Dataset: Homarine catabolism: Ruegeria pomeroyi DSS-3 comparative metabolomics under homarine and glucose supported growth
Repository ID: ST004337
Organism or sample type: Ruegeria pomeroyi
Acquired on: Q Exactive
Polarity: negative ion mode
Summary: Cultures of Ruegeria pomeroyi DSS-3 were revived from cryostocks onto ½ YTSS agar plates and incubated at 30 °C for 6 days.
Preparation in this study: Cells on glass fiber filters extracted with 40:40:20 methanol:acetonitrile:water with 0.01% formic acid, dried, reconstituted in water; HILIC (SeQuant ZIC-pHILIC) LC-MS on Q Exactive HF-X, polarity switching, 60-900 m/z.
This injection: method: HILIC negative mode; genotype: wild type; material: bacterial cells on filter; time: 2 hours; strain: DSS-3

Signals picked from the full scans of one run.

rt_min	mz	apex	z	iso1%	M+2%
0.09	116.9274	3.7e7	-	-	-
0.09	283.2643	2.9e7	-	-	-
0.09	61.9871	1.7e7	-	-	-
0.09	83.0239	6.0e6	-	-	-
0.09	68.0130	4.4e6	-	-	-
0.09	82.9529	4.1e6	-	-	-
0.09	122.0349	2.8e6	-	-	-
0.09	80.9640	2.2e6	-	-	-
0.09	98.0235	2.0e6	-	-	-
0.09	99.9246	1.6e6	-	-	-
0.09	108.0195	1.4e6	-	-	-
0.09	69.0082	1.2e6	-	-	-
0.09	125.0345	1.1e6	-	-	-
0.09	96.9589	1.0e6	-	-	-
0.09	97.0395	9.7e5	-	-	-
0.09	99.0188	9.5e5	-	-	-
0.09	111.0188	9.1e5	-	-	-
0.09	96.0079	7.9e5	-	-	-
0.09	72.9919	7.9e5	-	-	-
0.09	82.0398	7.6e5	-	-	-
0.09	113.0345	7.2e5	-	-	-
0.09	74.0235	7.2e5	-	-	-
0.09	114.0185	7.0e5	-	-	-
0.09	101.0232	5.6e5	-	-	-
0.09	72.0079	5.4e5	-	-	-
0.09	100.0028	3.9e5	-	-	-
0.09	73.0283	3.8e5	-	-	-
0.12	73.0157	1.7e6	-	-	-
0.14	255.2329	1.0e7	-	-	-
0.14	135.9441	1.1e6	-	-	-
0.14	194.9053	4.7e5	-	-	-
0.14	137.9395	3.6e5	-	-	-
0.15	61.9871	3.6e6	-	-	-
0.15	80.9639	9.0e5	-	-	-
0.15	128.0342	4.1e5	-	-	-
0.17	85.9984	1.5e6	-	-	-
0.27	83.0239	1.2e6	-	-	-
0.27	86.0235	3.7e5	-	-	-
0.61	61.9871	2.0e6	-	-	-
0.78	116.9274	8.9e5	-	-	-
0.88	61.9871	1.9e6	-	-	-
1.02	61.9871	2.0e6	-	-	-
1.04	83.0238	1.3e6	-	-	-
1.05	109.0395	6.1e5	-	-	-
1.05	91.0289	5.0e5	-	-	-
1.05	82.0398	4.5e5	-	-	-
1.05	65.0132	4.2e5	-	-	-
1.12	61.9871	2.0e6	-	-	-
1.24	82.0398	5.0e5	-	-	-
1.26	61.9871	1.9e6	-	-	-
1.29	298.9430	6.1e5	1	6	-
1.29	351.0449	3.8e5	1	12	-
1.30	567.2293	4.0e5	1	30	-
1.42	223.0196	7.1e5	1	7	-
1.47	61.9871	1.9e6	-	-	-
1.47	83.0239	8.9e5	1	4	-
1.49	157.1225	9.6e5	1	11	-
1.56	143.1068	9.8e5	1	12	-
1.59	61.9871	1.9e6	-	-	-
1.69	61.9871	2.0e6	-	-	-
1.69	129.0910	1.1e6	1	7	-
1.86	159.0838	3.7e5	1	8	-
1.89	149.0599	1.1e6	1	9	-
1.91	115.0753	4.2e6	1	6	-
1.94	81.0446	1.4e6	-	-	-
2.02	149.0759	6.6e5	1	14	-
2.03	61.9871	1.9e6	-	-	-
2.09	212.0746	4.0e7	1	10	4
2.09	156.0116	5.5e6	1	6	5
2.09	75.0075	1.7e6	-	-	-
2.09	76.9688	7.8e5	-	-	-
2.09	80.9639	7.5e5	-	-	-
2.09	98.9545	5.7e5	-	-	-
2.11	61.9871	2.1e6	-	-	-
2.14	169.0079	3.8e5	-	-	-
2.17	106.0399	4.0e6	1	6	-
2.17	83.0238	1.2e6	-	-	-
2.17	107.0351	1.0e6	-	-	-
2.17	109.0395	7.0e5	1	6	-
2.17	132.0556	6.0e5	-	-	-
2.17	91.0289	5.7e5	-	-	-
2.17	82.0398	5.1e5	-	-	-
2.17	167.0866	4.7e5	1	9	-
2.20	101.0596	1.2e6	-	-	-
2.20	237.1242	4.3e5	1	17	-
2.22	91.0208	7.2e5	-	-	-
2.23	209.0451	1.6e6	1	11	-
2.23	121.0284	6.5e5	-	-	-
2.25	188.0921	8.4e5	-	-	-
2.25	98.9478	6.4e5	-	-	-
2.28	107.0354	5.1e5	-	-	-
2.29	233.0664	4.0e5	-	-	-
2.31	166.0535	1.2e6	-	-	-
2.31	116.9274	5.6e5	-	-	-
2.34	61.9954	3.8e6	-	-	-
2.34	61.9871	2.0e6	-	-	-
2.42	80.9639	5.6e5	-	-	-
2.48	61.9871	2.0e6	-	-	-
2.49	95.9789	4.3e5	-	-	-
2.57	124.9903	6.3e5	-	-	-
2.62	61.9871	1.9e6	-	-	-
2.68	61.9871	1.9e6	-	-	-
2.68	95.9789	4.1e5	-	-	-
2.81	106.0399	3.6e6	1	5	-
2.81	107.0351	1.0e6	-	-	-
2.81	83.0238	8.6e5	-	-	-
2.81	132.0557	5.7e5	-	-	-
2.81	121.0508	4.4e5	-	-	-
2.81	82.0398	4.1e5	-	-	-
2.87	61.9871	1.9e6	-	-	-
3.04	61.9871	2.0e6	-	-	-
3.10	116.9274	4.8e5	-	-	-
3.10	107.0356	3.9e5	-	-	-
3.12	129.0597	4.5e6	1	6	-
3.20	61.9871	2.1e6	-	-	-
3.26	61.9871	1.9e6	-	-	-
3.47	106.0399	4.8e6	1	6	-
3.47	61.9871	1.9e6	-	-	-
3.47	107.0351	9.2e5	-	-	-
3.47	109.0395	8.3e5	1	7	-
3.47	91.0289	6.2e5	-	-	-
3.47	132.0557	6.0e5	-	-	-
3.47	92.0242	5.1e5	-	-	-
3.48	83.0238	1.6e6	1	3	-
3.48	65.0133	7.2e5	-	-	-
3.48	82.0398	6.5e5	-	-	-
3.48	68.0130	4.9e5	-	-	-
3.48	82.0286	3.9e5	-	-	-
3.48	145.0510	3.6e5	-	-	-
3.52	95.9789	5.4e5	-	-	-
3.59	186.0063	5.9e5	-	-	-
3.64	110.9746	5.6e5	-	-	-
3.67	158.0450	1.3e6	1	8	-
3.75	61.9871	1.9e6	-	-	-
3.77	82.9529	4.9e5	-	-	-
3.83	61.9871	1.8e6	-	-	-
3.88	207.0658	6.0e5	1	12	-
3.91	106.0399	5.6e6	1	6	-
3.91	132.0557	6.8e5	-	-	-
3.91	91.0290	6.2e5	-	-	-
3.91	92.0242	4.5e5	-	-	-
3.91	145.0511	4.1e5	1	8	-
3.97	98.9479	5.0e5	-	-	-
3.99	80.9640	5.4e5	-	-	-
4.04	96.9762	4.0e5	-	-	-
4.07	61.9871	2.2e6	-	-	-
4.12	95.9790	5.9e5	-	-	-
4.18	61.9871	1.9e6	-	-	-
4.23	107.0351	1.1e6	1	4	-
4.23	98.9478	5.2e5	-	-	-
4.23	121.0508	3.9e5	-	-	-
4.24	82.0398	5.0e5	-	-	-
4.26	96.9762	3.6e5	-	-	-
4.32	154.9465	5.4e5	-	-	-
4.34	172.9572	1.5e6	-	-	-
4.56	98.9478	4.9e5	-	-	-
4.62	96.9763	4.2e5	-	-	-
4.64	134.0462	5.8e5	-	-	-
4.68	75.0075	1.5e6	-	-	-
4.73	61.9871	1.5e7	-	-	-
4.73	62.9841	2.6e6	-	-	-
4.75	179.0867	1.1e6	1	9	-
4.89	95.9790	5.7e5	-	-	-
4.92	134.0462	1.2e6	1	7	-
5.07	91.0290	4.2e5	-	-	-
5.09	75.0075	1.3e6	-	-	-
5.18	107.0351	6.8e5	-	-	-
5.24	75.0075	1.4e6	-	-	-
5.24	83.0239	1.3e6	1	4	-
5.26	65.0133	6.1e5	-	-	-
5.26	92.0242	4.5e5	-	-	-
5.29	98.9478	5.0e5	-	-	-
5.39	95.9790	6.2e5	-	-	-
5.45	61.9871	1.9e6	-	-	-
5.61	96.9763	4.5e5	-	-	-
5.62	61.9871	1.9e6	-	-	-
5.62	83.0239	1.2e6	-	-	-
5.77	107.0351	1.0e6	-	-	-
5.77	82.0398	5.1e5	-	-	-
5.77	121.0508	4.3e5	-	-	-
5.83	61.9871	1.9e6	-	-	-
5.95	80.9639	4.8e5	-	-	-
6.00	95.9789	5.9e5	-	-	-
6.06	139.0582	4.2e5	1	9	-
6.12	91.0289	4.2e5	1	6	-
6.17	95.9789	6.3e5	-	-	-
6.33	65.0133	4.1e5	-	-	-
6.34	61.9871	1.9e6	-	-	-
6.36	80.9639	5.0e5	-	-	-
6.41	96.9762	4.2e5	-	-	-
6.49	95.9790	5.6e5	-	-	-
6.59	106.0399	7.4e6	1	5	-
6.59	107.0351	4.8e6	-	-	-
6.59	61.9871	2.8e6	-	-	-
6.59	83.0239	2.7e6	-	-	-
6.59	109.0396	2.6e6	-	-	-
6.59	121.0509	2.0e6	-	-	-
6.59	82.0399	1.7e6	-	-	-
6.59	132.0557	1.3e6	-	-	-
6.59	91.0290	1.3e6	-	-	-
